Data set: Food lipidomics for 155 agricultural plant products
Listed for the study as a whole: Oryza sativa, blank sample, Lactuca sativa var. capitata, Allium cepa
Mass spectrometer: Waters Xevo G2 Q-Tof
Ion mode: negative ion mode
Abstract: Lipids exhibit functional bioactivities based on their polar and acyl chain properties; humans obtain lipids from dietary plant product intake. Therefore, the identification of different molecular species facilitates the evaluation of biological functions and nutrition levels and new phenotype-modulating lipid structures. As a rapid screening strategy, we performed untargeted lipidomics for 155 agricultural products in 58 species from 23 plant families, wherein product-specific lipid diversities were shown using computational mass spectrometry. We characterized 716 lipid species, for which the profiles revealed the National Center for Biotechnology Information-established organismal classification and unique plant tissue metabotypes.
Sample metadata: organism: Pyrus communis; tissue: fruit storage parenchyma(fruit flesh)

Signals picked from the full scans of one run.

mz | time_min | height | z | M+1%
990.628 | 5.06 | 3.8e2 | - | -
884.579 | 5.06 | 1.9e2 | - | -
918.656 | 5.06 | 1.7e2 | - | -
943.671 | 5.06 | 1.7e2 | - | -
772.586 | 5.06 | 4.8e2 | - | -
672.464 | 5.06 | 3.2e2 | - | -
673.476 | 5.06 | 3.0e2 | - | -
855.550 | 5.06 | 2.2e2 | - | -
123.054 | 5.06 | 2.0e2 | - | -
804.574 | 5.07 | 5.0e2 | - | -
826.563 | 5.07 | 2.6e2 | - | -
946.607 | 5.07 | 2.2e2 | - | -
814.549 | 5.08 | 3.6e2 | - | -
299.206 | 5.08 | 3.6e2 | - | -
697.484 | 5.08 | 4.5e2 | - | -
115.004 | 5.08 | 3.8e2 | - | -
324.715 | 5.08 | 2.0e2 | - | -
693.457 | 5.08 | 4.0e2 | - | -
817.588 | 5.08 | 1.5e2 | - | -
134.895 | 5.09 | 1.6e2 | - | -
199.809 | 5.09 | 2.2e2 | - | -
144.879 | 5.10 | 3.7e2 | - | -
698.479 | 5.10 | 3.4e2 | - | -
842.598 | 5.10 | 3.0e2 | - | -
989.637 | 5.10 | 2.5e2 | - | -
299.201 | 5.10 | 2.5e2 | - | -
772.594 | 5.10 | 2.2e2 | - | -
142.880 | 5.10 | 1.9e2 | - | -
110.036 | 5.10 | 1.7e2 | - | -
755.443 | 5.10 | 1.6e2 | - | -
121.042 | 5.10 | 1.2e2 | - | -
320.719 | 5.10 | 3.1e2 | - | -
866.640 | 5.11 | 1.5e2 | - | -
148.049 | 5.11 | 1.3e2 | - | -
322.718 | 5.11 | 4.5e2 | - | -
795.398 | 5.11 | 2.1e2 | - | -
802.567 | 5.13 | 3.7e2 | - | -
146.880 | 5.13 | 1.3e2 | - | -
144.882 | 5.13 | 4.9e2 | - | -
611.563 | 5.13 | 3.6e2 | - | -
